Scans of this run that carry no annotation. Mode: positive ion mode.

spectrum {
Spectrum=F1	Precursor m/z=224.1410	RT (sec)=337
77.037,1.8;
79.054,11.5;
83.088,2.8;
93.070,39.4;
97.968,5.1;
99.969,3.2;
100.112,41.5;
101.116,3.4;
101.950,20.7;
119.048,2.4;
121.065,35.3;
137.966,2.0;
138.972,2.6;
140.996,3.0;
141.937,1.9;
142.978,3.9;
143.119,12.9;
143.961,2.7;
165.055,100.0;
166.058,13.2;
182.963,2.2;
189.095,1.8
}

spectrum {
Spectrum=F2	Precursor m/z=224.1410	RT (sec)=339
58.066,4.1;
60.081,4.6;
61.041,1.7;
77.039,1.5;
79.056,8.0;
83.086,3.1;
93.070,31.1;
99.969,2.1;
100.113,23.0;
101.950,18.9;
102.945,1.8;
119.050,5.2;
121.066,29.4;
122.067,5.3;
137.961,2.9;
138.973,3.8;
141.959,1.8;
142.977,3.6;
143.120,8.0;
165.055,100.0;
166.060,15.4;
182.963,2.0
}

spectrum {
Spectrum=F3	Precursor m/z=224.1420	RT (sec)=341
58.066,2.6;
60.080,3.2;
79.054,5.9;
83.085,1.7;
93.070,31.4;
94.074,1.9;
97.971,2.3;
99.969,1.4;
100.112,17.7;
101.950,23.3;
103.054,1.7;
119.050,1.5;
121.065,31.1;
122.062,1.3;
137.966,3.0;
141.931,1.5;
141.956,2.5;
142.977,1.6;
143.119,5.1;
143.960,1.8;
165.055,100.0;
166.060,8.9
}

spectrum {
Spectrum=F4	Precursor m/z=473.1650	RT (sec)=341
123.044,4.7;
139.040,13.8;
149.025,16.7;
167.031,4.1;
176.052,4.1;
191.139,6.6;
269.064,4.3;
281.234,6.6;
334.092,5.0;
341.072,8.7;
351.132,13.6;
353.104,4.1;
354.684,4.0;
385.093,50.0;
386.081,6.9;
386.110,4.4;
394.111,6.8;
429.119,100.0;
430.123,29.9;
446.379,4.4;
455.322,5.4;
456.357,4.0
}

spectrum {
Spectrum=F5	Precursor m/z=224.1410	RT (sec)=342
60.081,2.8;
79.054,5.7;
83.085,2.9;
91.057,3.0;
93.070,32.2;
97.970,4.3;
99.971,1.7;
100.112,15.7;
101.950,27.7;
119.049,4.4;
121.066,32.6;
122.070,1.7;
137.962,1.8;
138.976,2.2;
141.937,1.6;
141.961,1.6;
142.978,4.8;
143.119,6.8;
165.055,100.0;
166.058,10.4;
183.086,1.5;
183.960,1.8
}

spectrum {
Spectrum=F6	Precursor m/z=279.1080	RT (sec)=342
105.067,27.3;
119.050,100.0;
121.062,22.7;
149.093,16.5;
152.171,21.3;
154.897,19.3;
156.887,40.5;
156.898,42.8;
157.096,24.4;
165.077,18.5;
177.921,22.4;
179.109,24.7;
179.912,58.2;
183.089,41.5;
195.932,63.1;
196.922,19.0;
197.924,49.6;
201.046,94.9;
202.049,33.4;
235.158,22.7;
261.245,25.0;
262.137,17.3
}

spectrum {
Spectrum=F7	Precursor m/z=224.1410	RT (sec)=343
58.064,3.9;
60.082,2.3;
77.036,2.7;
79.054,10.0;
83.085,5.1;
91.054,3.8;
93.071,44.8;
94.074,6.0;
97.967,4.7;
99.971,2.1;
100.114,20.3;
101.950,31.7;
121.066,28.1;
122.070,3.2;
137.966,5.1;
138.970,2.2;
142.972,3.3;
143.119,4.1;
165.055,100.0;
166.058,13.4;
167.059,3.0;
182.959,2.1
}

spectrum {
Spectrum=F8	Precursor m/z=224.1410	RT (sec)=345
79.054,6.4;
83.087,2.0;
91.056,4.9;
92.110,3.1;
93.070,26.7;
94.076,1.9;
97.968,4.6;
100.112,14.2;
101.950,23.7;
119.050,6.1;
121.066,28.3;
122.068,3.1;
137.961,3.6;
138.971,2.6;
141.939,1.8;
141.959,1.8;
142.976,3.2;
143.119,3.8;
164.037,1.7;
165.055,100.0;
166.056,6.0;
166.067,2.7
}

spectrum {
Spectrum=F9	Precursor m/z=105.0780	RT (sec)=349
65.038,7.4;
66.031,7.0;
69.069,6.4;
77.033,8.9;
77.040,8.2;
79.055,100.0;
103.055,38.8
}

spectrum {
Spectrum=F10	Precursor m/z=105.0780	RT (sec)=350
65.037,100.0;
67.057,42.2;
77.039,56.7;
79.057,30.0;
94.039,41.1;
103.055,56.7
}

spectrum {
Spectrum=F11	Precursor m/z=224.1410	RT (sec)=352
58.064,2.8;
60.082,2.9;
77.039,1.8;
79.055,8.4;
91.052,2.3;
93.071,34.2;
97.969,2.1;
99.970,1.7;
100.112,11.6;
101.950,21.7;
102.925,2.0;
119.050,2.5;
121.064,27.6;
122.068,2.3;
137.965,4.6;
138.970,3.4;
141.934,1.8;
142.976,2.9;
143.115,4.3;
165.055,100.0;
166.059,10.3;
182.963,3.4
}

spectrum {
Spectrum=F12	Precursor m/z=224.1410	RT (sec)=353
58.065,2.0;
60.082,3.4;
79.055,6.3;
83.086,3.0;
91.060,1.5;
93.071,30.5;
94.072,1.6;
97.970,1.9;
100.112,9.2;
101.115,1.5;
101.951,19.2;
119.049,3.9;
121.065,31.6;
131.085,1.6;
137.965,2.0;
141.934,1.9;
142.975,1.4;
143.115,3.8;
143.957,2.5;
165.055,100.0;
166.058,9.2;
182.960,1.8
}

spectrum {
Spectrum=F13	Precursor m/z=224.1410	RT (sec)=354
58.066,4.7;
79.055,9.6;
91.054,2.2;
91.063,2.3;
93.070,20.8;
94.074,1.3;
99.970,3.3;
100.113,8.2;
101.950,18.2;
119.048,6.3;
120.054,1.4;
121.066,30.0;
122.069,2.8;
137.966,3.4;
138.971,2.5;
143.116,3.5;
165.055,100.0;
166.058,10.9;
181.164,1.9
}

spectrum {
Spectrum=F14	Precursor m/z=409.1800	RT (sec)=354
71.088,23.5;
86.094,22.5;
88.023,65.3;
140.924,23.0;
165.058,21.4;
176.153,58.3;
196.048,35.9;
207.051,24.6;
217.139,44.6;
218.919,23.0;
237.962,27.3;
239.876,26.2;
259.129,100.0;
272.862,27.5;
273.111,23.2;
281.140,23.0;
282.860,34.8;
287.117,29.4;
310.271,35.3;
327.141,23.0;
366.237,31.0;
371.156,23.6
}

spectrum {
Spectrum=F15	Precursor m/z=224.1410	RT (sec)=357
58.066,3.4;
60.081,3.8;
79.056,10.5;
91.054,2.8;
93.071,30.4;
94.075,3.3;
97.969,2.8;
99.971,2.4;
100.112,9.4;
101.951,25.4;
103.053,1.5;
119.048,2.4;
121.065,25.4;
122.068,5.8;
137.964,3.8;
141.935,2.1;
141.958,2.1;
143.118,3.3;
164.049,1.5;
165.055,100.0;
166.057,14.1;
182.964,1.8
}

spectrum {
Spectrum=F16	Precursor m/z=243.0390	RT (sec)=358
72.045,100.0;
76.023,17.7;
88.022,6.5;
133.051,15.8;
135.015,5.2;
136.023,9.2;
147.057,6.0;
149.029,17.3;
149.999,6.9;
153.979,90.4;
154.984,20.9;
155.977,5.3;
162.079,47.9;
163.086,8.2;
164.041,36.0;
178.057,6.5;
179.065,89.1;
180.066,12.4;
195.060,43.8;
196.059,6.3;
197.966,16.2;
225.015,11.2
}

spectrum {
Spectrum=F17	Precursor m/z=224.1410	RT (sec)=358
58.066,2.2;
60.082,3.8;
77.043,1.7;
79.055,7.4;
91.057,2.2;
93.070,36.1;
94.071,2.0;
97.969,1.3;
100.113,9.2;
101.950,25.1;
119.049,6.2;
121.065,34.0;
122.068,2.7;
138.969,3.5;
141.933,2.4;
142.977,2.2;
143.117,2.8;
143.955,1.5;
165.055,100.0;
166.059,8.3;
167.062,1.4;
182.966,1.2
}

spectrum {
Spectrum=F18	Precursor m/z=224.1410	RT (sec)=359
58.067,2.7;
60.079,1.6;
77.037,1.7;
79.055,6.4;
80.057,1.4;
83.084,1.6;
91.054,4.9;
93.071,32.9;
94.073,3.8;
98.963,1.3;
99.969,2.6;
100.112,5.8;
101.950,22.5;
114.947,1.4;
119.046,4.3;
121.066,28.6;
137.963,2.5;
142.979,3.0;
165.055,100.0;
166.059,12.3;
182.956,1.7;
205.125,1.4
}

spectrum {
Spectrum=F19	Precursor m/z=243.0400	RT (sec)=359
72.046,72.4;
103.060,16.8;
114.958,43.6;
117.956,16.4;
119.050,18.1;
124.086,98.7;
127.050,19.7;
153.978,58.2;
160.950,36.8;
162.085,43.3;
164.043,69.4;
172.008,20.1;
178.054,40.8;
179.062,100.0;
183.064,22.0;
187.915,20.0;
195.057,35.0;
201.964,20.4;
203.914,19.1;
205.180,18.8;
216.079,17.8;
238.143,23.7
}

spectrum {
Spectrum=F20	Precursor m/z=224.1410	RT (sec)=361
79.054,9.6;
91.055,1.8;
93.070,36.3;
94.073,1.7;
97.968,1.8;
99.968,5.0;
100.111,6.3;
101.950,19.7;
119.048,6.0;
121.065,22.3;
122.066,4.1;
137.963,4.9;
138.974,1.9;
141.936,3.0;
142.978,4.5;
143.118,2.4;
147.043,1.9;
165.055,100.0;
165.967,2.1;
165.979,4.1;
166.056,10.7;
182.963,3.1
}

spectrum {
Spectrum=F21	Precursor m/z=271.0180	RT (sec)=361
72.044,100.0;
73.047,5.7;
165.978,7.0;
166.982,1.2;
213.977,1.7;
225.944,13.6;
226.956,1.0;
227.942,2.6
}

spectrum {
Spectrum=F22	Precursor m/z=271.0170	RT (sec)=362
72.044,100.0;
73.049,7.6;
98.974,2.7;
105.070,1.9;
119.048,2.4;
121.060,1.0;
131.084,2.5;
133.097,1.7;
141.086,1.1;
165.977,6.7;
165.989,1.4;
188.004,1.2;
202.081,1.2;
213.988,2.1;
217.044,1.2;
225.945,13.2;
226.944,1.9;
230.246,1.2;
247.066,1.6;
255.128,1.2;
257.186,1.6;
267.892,1.0
}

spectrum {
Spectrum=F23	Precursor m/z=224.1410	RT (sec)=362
58.065,1.2;
60.080,4.0;
77.037,1.1;
79.054,7.4;
83.083,1.3;
91.057,2.7;
93.071,26.7;
94.075,2.2;
99.968,1.1;
100.113,10.5;
101.951,22.5;
119.051,2.5;
121.065,28.3;
122.069,3.4;
137.965,2.2;
141.937,1.2;
142.975,2.0;
143.118,1.7;
165.056,100.0;
165.091,1.4;
166.059,7.6;
182.962,2.1
}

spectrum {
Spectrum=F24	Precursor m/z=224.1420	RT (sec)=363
58.065,3.2;
60.081,3.1;
79.055,5.3;
91.055,2.7;
93.070,35.3;
94.076,3.0;
99.970,2.3;
100.113,8.9;
101.950,18.7;
103.049,1.7;
113.057,1.3;
119.049,5.4;
121.065,34.2;
121.099,1.5;
122.068,2.0;
137.966,3.6;
138.971,2.5;
141.940,1.5;
142.976,2.0;
143.117,4.8;
165.055,100.0;
166.057,9.7
}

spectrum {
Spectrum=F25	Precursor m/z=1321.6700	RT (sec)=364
85.028,16.5;
131.050,42.9;
163.058,33.3;
279.107,29.5;
309.118,24.6;
339.093,29.2;
401.317,21.2;
407.331,20.1;
419.330,81.3;
420.335,17.2;
437.345,19.0;
479.353,22.4;
497.363,19.0;
537.374,52.5;
538.382,33.9;
555.383,100.0;
556.376,25.8;
567.387,20.2;
585.380,22.1;
627.405,35.0;
731.417,19.1;
732.427,19.7
}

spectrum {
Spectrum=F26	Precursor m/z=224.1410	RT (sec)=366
60.082,1.5;
79.054,8.6;
91.054,3.2;
93.070,34.1;
94.073,5.4;
97.097,1.5;
99.971,3.6;
100.111,4.5;
101.950,25.6;
109.101,1.3;
119.050,6.7;
121.065,37.3;
122.064,2.3;
138.975,1.5;
141.937,2.0;
142.977,3.7;
165.055,100.0;
166.052,3.6;
166.062,5.0;
175.149,3.9;
182.959,1.4;
193.062,1.3
}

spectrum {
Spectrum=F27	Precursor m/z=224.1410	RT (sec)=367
60.082,2.3;
79.054,7.5;
80.058,2.1;
91.056,2.1;
93.071,35.6;
94.074,3.4;
99.969,2.4;
100.113,4.3;
101.951,24.8;
119.050,4.2;
121.066,41.0;
122.069,2.3;
137.964,3.2;
138.972,4.3;
141.931,1.9;
141.960,2.6;
142.976,2.0;
143.123,1.9;
165.055,100.0;
166.052,4.0;
166.062,5.6;
182.960,3.1
}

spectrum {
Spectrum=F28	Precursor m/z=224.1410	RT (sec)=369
58.065,3.0;
60.080,2.7;
79.055,9.4;
93.070,37.6;
99.968,2.0;
100.114,5.1;
101.950,24.3;
119.037,1.5;
119.049,3.7;
121.065,27.9;
122.070,3.2;
137.962,1.6;
138.974,2.2;
142.973,1.9;
142.981,2.2;
143.116,1.8;
165.055,100.0;
165.123,1.6;
166.061,11.2;
167.056,1.8;
182.962,1.6;
183.961,1.7
}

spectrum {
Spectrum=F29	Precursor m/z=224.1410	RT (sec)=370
58.066,2.7;
60.080,2.7;
79.056,8.5;
91.057,1.6;
93.071,34.5;
94.075,1.8;
97.969,1.9;
100.112,3.6;
101.950,25.6;
119.046,4.6;
121.065,33.8;
137.965,2.5;
141.932,1.7;
142.976,2.1;
143.121,2.2;
165.056,100.0;
166.059,8.3;
182.967,1.4;
183.077,1.3
}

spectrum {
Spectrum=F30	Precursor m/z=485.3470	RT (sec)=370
83.048,12.8;
175.149,100.0;
176.147,13.7;
186.061,11.5;
201.126,12.1;
219.141,10.3;
233.154,83.5;
234.155,15.4;
237.151,11.4;
251.171,11.3;
326.142,9.0;
365.106,9.5;
365.141,9.1;
381.059,11.1;
381.097,9.0;
411.143,10.0;
439.318,35.6;
449.315,8.2;
467.311,55.0;
468.324,14.7;
469.281,24.9;
469.342,9.9
}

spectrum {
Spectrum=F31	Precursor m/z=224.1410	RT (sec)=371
58.066,4.7;
60.079,4.0;
67.056,1.6;
79.055,9.1;
91.056,3.4;
93.071,36.0;
94.075,4.0;
97.968,2.5;
99.972,2.1;
100.113,4.6;
101.950,16.4;
103.054,1.9;
109.102,1.8;
119.051,2.5;
121.065,31.3;
137.968,2.7;
141.933,3.6;
142.977,1.9;
143.118,1.6;
165.055,100.0;
166.059,11.9;
182.965,1.5
}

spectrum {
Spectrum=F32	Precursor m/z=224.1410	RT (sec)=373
58.058,1.4;
58.066,4.2;
60.081,3.2;
79.054,10.3;
83.085,2.4;
91.055,2.0;
93.070,29.3;
94.074,1.8;
100.114,4.5;
101.950,21.9;
107.092,1.6;
119.049,7.1;
120.053,2.2;
121.065,32.2;
122.068,2.2;
137.964,2.0;
142.977,1.8;
165.056,100.0;
166.059,11.6;
179.129,1.5;
182.958,1.4;
186.193,1.4
}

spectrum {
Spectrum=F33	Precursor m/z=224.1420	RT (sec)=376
58.066,1.9;
60.082,1.4;
79.056,7.4;
85.066,1.3;
91.056,1.7;
93.070,31.9;
94.072,2.0;
99.972,2.7;
100.111,2.0;
101.951,21.1;
119.049,5.4;
121.066,29.6;
138.972,2.9;
141.935,1.4;
142.977,2.2;
143.119,1.3;
156.986,1.2;
165.055,100.0;
166.060,8.4;
167.061,1.7;
182.963,3.0;
207.029,1.4
}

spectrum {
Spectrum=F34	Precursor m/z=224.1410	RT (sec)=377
58.066,3.8;
60.080,4.1;
79.053,7.4;
91.057,2.0;
93.071,29.8;
97.101,1.2;
99.968,2.2;
100.114,5.0;
101.950,16.4;
102.927,2.2;
119.051,5.1;
120.054,1.2;
121.066,30.2;
122.069,3.6;
137.964,3.8;
138.976,1.2;
141.931,1.2;
142.975,2.5;
143.118,1.4;
165.055,100.0;
166.057,9.2;
182.960,2.7
}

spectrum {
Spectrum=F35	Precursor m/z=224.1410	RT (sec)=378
58.065,4.6;
60.081,3.9;
79.055,9.1;
91.056,1.3;
93.070,35.9;
94.076,1.7;
100.111,6.3;
101.951,24.7;
119.049,3.7;
121.065,33.4;
122.067,2.8;
137.968,1.6;
138.974,2.0;
141.933,1.8;
141.950,2.2;
142.978,4.1;
143.120,2.5;
143.959,2.8;
165.055,100.0;
166.059,10.4;
167.062,1.3;
182.962,1.6
}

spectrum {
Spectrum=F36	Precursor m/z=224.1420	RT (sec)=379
58.065,4.4;
60.083,1.7;
79.054,6.9;
91.055,6.1;
93.070,34.8;
94.074,2.3;
97.971,2.4;
99.969,4.0;
100.111,3.8;
101.950,20.0;
119.051,2.5;
121.066,28.2;
122.067,2.7;
137.965,2.6;
138.971,1.9;
141.936,3.8;
142.977,4.5;
143.123,2.4;
147.057,1.8;
165.055,100.0;
166.058,8.5;
182.963,1.5
}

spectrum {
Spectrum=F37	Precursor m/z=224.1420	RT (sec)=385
58.067,4.1;
60.079,2.2;
79.053,6.3;
83.086,1.6;
91.052,2.5;
93.070,38.0;
94.076,3.4;
99.970,1.8;
100.112,2.8;
101.950,25.8;
119.048,5.5;
121.065,32.9;
122.067,3.8;
137.962,3.4;
138.970,5.0;
141.939,4.0;
142.977,4.6;
143.119,1.3;
159.947,1.5;
165.056,100.0;
166.059,8.1;
182.958,4.0
}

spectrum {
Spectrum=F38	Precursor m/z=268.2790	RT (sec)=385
69.033,19.4;
85.101,28.8;
95.088,23.9;
113.060,17.0;
113.072,23.1;
114.056,15.4;
119.051,100.0;
119.085,20.5;
120.055,67.9;
135.115,17.6;
143.117,19.2;
148.086,21.2;
167.079,14.9;
186.979,35.7;
201.074,17.6;
204.188,16.2;
211.207,24.2;
217.189,19.7;
223.095,16.2;
228.159,14.4;
228.999,18.0;
251.197,19.4
}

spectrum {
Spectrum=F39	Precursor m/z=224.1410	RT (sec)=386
58.066,4.7;
77.038,2.6;
79.054,13.4;
91.057,4.6;
93.071,36.9;
94.076,2.9;
99.972,3.7;
100.112,10.0;
101.951,29.4;
107.013,1.6;
119.050,5.2;
120.056,1.6;
121.065,31.9;
122.068,3.7;
137.965,2.9;
141.932,2.1;
141.960,1.5;
142.977,2.8;
153.956,2.6;
165.055,100.0;
166.058,8.1;
182.965,2.5
}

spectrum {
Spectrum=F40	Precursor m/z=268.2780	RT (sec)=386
81.071,25.7;
83.049,22.8;
85.099,26.8;
109.102,100.0;
115.076,23.4;
119.048,34.2;
119.088,22.8;
136.058,69.0;
139.999,23.9;
146.111,26.8;
146.980,41.1;
148.069,29.1;
154.968,34.8;
167.948,43.3;
169.021,26.2;
170.995,23.4;
184.892,24.5;
195.103,27.4;
228.977,33.6;
251.204,37.6;
254.249,27.9;
255.107,30.2
}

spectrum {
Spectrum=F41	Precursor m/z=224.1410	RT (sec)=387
58.066,2.7;
60.081,3.2;
79.054,5.3;
91.055,3.0;
93.070,40.9;
94.072,2.5;
100.112,3.8;
101.950,20.3;
102.927,1.7;
103.054,2.3;
119.048,2.6;
121.065,33.5;
122.069,2.8;
138.974,1.7;
139.979,2.1;
142.977,5.4;
143.120,1.9;
143.959,1.7;
165.055,100.0;
166.058,9.0;
167.063,2.3;
182.963,3.2
}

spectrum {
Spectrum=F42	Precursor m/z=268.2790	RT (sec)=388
71.086,60.1;
83.088,49.8;
93.073,37.0;
95.083,49.3;
119.049,100.0;
121.102,42.2;
123.117,58.8;
144.046,36.4;
145.105,56.2;
146.977,32.6;
166.136,30.7;
169.122,31.3;
186.948,42.2;
211.040,38.3;
211.214,28.0;
227.089,31.9;
228.122,32.6;
229.110,29.4;
230.245,55.0;
249.186,31.9;
251.191,57.5;
255.231,30.0
}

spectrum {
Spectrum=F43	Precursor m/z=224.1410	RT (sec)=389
58.067,2.6;
79.055,11.3;
91.055,3.3;
93.070,35.0;
94.077,2.2;
98.959,1.7;
100.112,4.5;
101.951,25.4;
119.051,6.9;
121.066,21.6;
122.070,2.5;
137.963,2.2;
138.971,1.8;
141.934,3.0;
142.977,4.4;
143.119,2.4;
157.110,1.9;
165.055,100.0;
165.091,1.7;
166.058,11.1;
182.964,3.4;
183.975,1.5
}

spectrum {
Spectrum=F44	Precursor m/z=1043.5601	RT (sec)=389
131.047,32.4;
135.117,10.7;
149.136,7.9;
163.060,13.4;
191.180,13.3;
211.150,9.2;
217.193,12.2;
229.150,9.0;
401.320,81.4;
402.317,15.3;
403.341,14.5;
419.328,100.0;
420.334,37.1;
437.335,15.1;
437.371,10.1;
479.358,28.9;
539.736,12.9;
550.375,9.1;
567.381,13.0;
613.389,11.4;
758.419,14.5;
775.412,15.1
}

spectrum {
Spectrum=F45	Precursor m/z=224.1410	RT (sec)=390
58.065,1.7;
60.079,3.5;
79.054,5.8;
91.054,3.7;
93.070,34.3;
94.072,3.3;
99.970,2.7;
100.114,4.5;
101.950,18.4;
119.050,3.9;
120.053,1.8;
121.065,24.0;
122.069,2.3;
136.048,1.4;
137.967,2.1;
141.939,1.9;
142.976,2.5;
143.118,1.7;
165.055,100.0;
166.057,9.0;
182.962,2.0;
192.072,1.8
}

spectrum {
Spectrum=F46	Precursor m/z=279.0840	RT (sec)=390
93.071,38.9;
95.086,35.5;
97.105,41.9;
111.109,27.5;
123.122,28.0;
137.130,25.3;
154.903,25.6;
156.889,85.5;
156.899,29.1;
174.903,22.6;
175.077,23.0;
179.923,29.8;
180.897,22.6;
195.929,100.0;
196.930,29.4;
197.923,58.0;
197.933,44.8;
199.922,59.2;
201.043,78.1;
239.090,26.7;
239.165,32.1;
261.145,32.8
}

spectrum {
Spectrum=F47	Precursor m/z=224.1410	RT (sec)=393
58.067,6.3;
60.081,4.1;
77.040,1.8;
79.055,8.0;
91.054,3.9;
93.070,33.5;
94.075,3.8;
99.973,1.3;
100.113,5.2;
101.951,19.3;
119.049,3.3;
120.054,1.6;
121.066,30.3;
122.067,2.9;
138.971,1.7;
142.978,2.7;
143.118,1.3;
143.959,1.4;
165.055,100.0;
166.058,8.8;
182.960,1.9;
184.007,1.6
}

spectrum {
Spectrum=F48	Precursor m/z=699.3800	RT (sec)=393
143.098,71.4;
164.926,59.7;
189.131,51.3;
249.909,59.7;
309.191,54.6;
317.051,44.6;
394.215,47.1;
407.331,52.1;
409.162,100.0;
419.334,42.9;
471.127,67.2;
488.049,52.1;
491.537,44.6;
514.227,49.6;
541.261,45.4;
568.710,43.7;
641.503,47.1;
658.163,53.0;
659.034,48.8;
659.150,50.4;
659.302,45.2;
661.402,53.6
}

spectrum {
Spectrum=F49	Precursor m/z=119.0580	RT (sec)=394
58.069,7.0;
61.007,5.7;
73.943,13.5;
77.039,35.0;
82.010,5.7;
82.050,6.8;
88.074,4.7;
91.055,100.0;
92.054,9.7;
95.057,4.5;
109.065,16.5
}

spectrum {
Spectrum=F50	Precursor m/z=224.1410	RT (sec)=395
58.066,3.6;
60.081,3.1;
79.055,9.5;
83.087,2.9;
85.063,2.0;
91.054,3.0;
93.070,29.1;
94.074,3.2;
95.086,2.9;
99.968,2.4;
100.114,5.3;
101.950,26.5;
119.050,3.6;
121.066,25.8;
122.069,3.0;
141.934,2.1;
142.973,2.5;
142.982,1.9;
143.117,2.1;
165.055,100.0;
166.059,11.9;
182.961,2.9
}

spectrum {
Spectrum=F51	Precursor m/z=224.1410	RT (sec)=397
58.064,4.1;
60.080,3.1;
71.085,2.0;
79.054,11.1;
91.055,2.0;
93.071,35.8;
94.074,2.0;
99.973,1.9;
100.112,5.5;
101.952,28.7;
119.052,2.2;
121.064,35.6;
122.068,3.7;
138.971,2.5;
141.935,2.4;
142.974,4.0;
142.983,2.1;
143.117,4.7;
154.820,2.0;
165.056,100.0;
166.059,9.3;
182.963,2.0
}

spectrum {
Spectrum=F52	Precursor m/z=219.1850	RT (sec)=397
69.074,4.9;
72.907,4.1;
77.039,6.0;
81.067,3.6;
92.050,7.4;
93.071,3.5;
101.942,4.9;
111.117,4.7;
118.922,13.3;
119.051,35.0;
119.080,3.4;
135.046,3.7;
136.933,100.0;
140.900,5.2;
140.926,5.7;
163.039,18.5;
177.060,3.9;
177.960,4.3;
178.123,27.9;
195.104,4.0;
203.145,32.2;
204.149,3.7
}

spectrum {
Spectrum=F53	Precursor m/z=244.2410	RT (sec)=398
57.070,3.4;
62.060,85.9;
63.063,2.7;
71.087,5.1;
81.069,3.3;
83.087,4.0;
85.101,12.9;
95.086,18.4;
97.102,3.0;
109.101,11.4;
116.949,3.9;
123.121,2.0;
124.089,4.5;
124.120,2.3;
140.041,2.3;
183.173,12.5;
184.173,2.4;
206.189,3.0;
226.217,22.2;
227.201,100.0;
228.202,14.5;
229.196,3.2
}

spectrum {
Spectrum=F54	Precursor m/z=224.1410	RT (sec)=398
79.053,4.4;
80.060,1.6;
86.100,1.2;
91.055,1.6;
93.070,29.2;
94.073,2.0;
95.086,1.7;
97.944,1.2;
99.971,1.5;
100.114,3.2;
101.950,18.6;
119.049,5.7;
121.066,32.3;
122.067,3.7;
137.966,2.7;
139.969,1.2;
141.940,1.5;
142.978,3.5;
165.055,100.0;
166.059,7.7;
179.127,1.2;
183.966,1.2
}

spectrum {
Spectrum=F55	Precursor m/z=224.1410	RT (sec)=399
58.064,4.3;
60.081,4.7;
79.055,8.2;
83.086,1.5;
91.054,1.8;
93.070,26.5;
94.071,3.5;
99.973,2.1;
100.115,4.0;
101.951,25.6;
114.947,2.1;
119.051,3.3;
121.065,25.6;
122.067,2.6;
137.964,3.1;
138.973,1.6;
141.935,1.7;
142.977,2.8;
143.122,1.9;
165.055,100.0;
166.059,9.1;
182.963,2.2
}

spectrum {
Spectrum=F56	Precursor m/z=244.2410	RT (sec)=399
62.060,69.4;
85.101,15.5;
89.079,8.3;
95.085,11.4;
97.100,6.8;
107.088,8.5;
109.100,19.3;
114.960,7.2;
116.951,6.1;
121.101,5.8;
123.119,9.8;
124.087,34.8;
160.951,8.0;
183.174,10.9;
187.055,5.9;
202.219,7.0;
206.136,11.3;
206.173,7.5;
226.215,16.6;
227.200,100.0;
228.200,18.2;
231.112,6.9
}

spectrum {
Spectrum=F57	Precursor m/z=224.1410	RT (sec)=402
58.065,3.8;
60.082,3.3;
79.053,5.1;
91.054,3.3;
93.071,32.3;
97.971,1.9;
99.970,3.7;
100.113,5.4;
101.950,31.3;
119.051,3.7;
120.051,1.9;
121.065,29.4;
122.067,3.0;
137.966,3.2;
138.971,2.0;
141.935,1.7;
142.934,2.6;
142.979,3.7;
165.055,100.0;
166.058,12.9;
179.126,3.0;
182.961,2.6
}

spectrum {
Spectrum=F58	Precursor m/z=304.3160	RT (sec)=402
91.055,49.8;
139.042,12.3;
181.055,4.6;
212.237,100.0;
213.241,11.3;
257.145,9.0
}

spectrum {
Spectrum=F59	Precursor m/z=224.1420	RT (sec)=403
58.066,1.8;
79.055,9.8;
91.052,2.0;
93.071,30.0;
100.112,3.7;
101.951,20.7;
102.923,1.4;
119.049,4.3;
121.066,34.7;
122.068,3.0;
137.965,2.5;
138.971,2.0;
141.934,3.4;
142.975,3.4;
143.116,1.7;
165.055,100.0;
166.059,8.3;
182.962,2.5
}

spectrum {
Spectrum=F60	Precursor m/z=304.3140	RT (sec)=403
91.054,59.8;
139.040,26.4;
212.238,100.0;
213.240,14.7;
221.049,7.6
}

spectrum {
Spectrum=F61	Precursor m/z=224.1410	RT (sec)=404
58.065,3.5;
79.055,7.6;
91.053,3.5;
93.070,33.7;
94.071,3.4;
97.965,4.0;
98.963,1.5;
99.972,1.5;
100.114,6.6;
101.951,24.1;
119.048,4.1;
121.066,26.9;
122.072,1.7;
138.973,1.3;
142.977,2.2;
143.118,2.0;
143.960,1.8;
149.133,1.8;
165.056,100.0;
166.056,9.1;
182.967,1.5;
208.171,1.3
}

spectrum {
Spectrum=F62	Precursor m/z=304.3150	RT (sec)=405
91.055,55.4;
136.935,3.9;
139.033,10.4;
139.042,10.3;
163.039,4.2;
212.237,100.0;
213.243,17.9;
263.128,3.9
}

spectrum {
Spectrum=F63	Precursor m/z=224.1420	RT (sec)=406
58.065,2.4;
60.079,2.5;
79.054,9.8;
91.054,2.8;
93.070,24.3;
94.072,2.2;
99.970,2.8;
100.112,3.3;
101.115,1.6;
101.950,25.4;
103.056,1.5;
119.049,4.1;
121.066,31.3;
122.070,4.6;
137.965,1.8;
138.969,3.2;
141.933,1.9;
142.973,2.9;
143.961,2.0;
165.056,100.0;
166.060,12.4;
182.971,1.6
}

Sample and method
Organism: Camellia sinensis
Material: green tea
Project: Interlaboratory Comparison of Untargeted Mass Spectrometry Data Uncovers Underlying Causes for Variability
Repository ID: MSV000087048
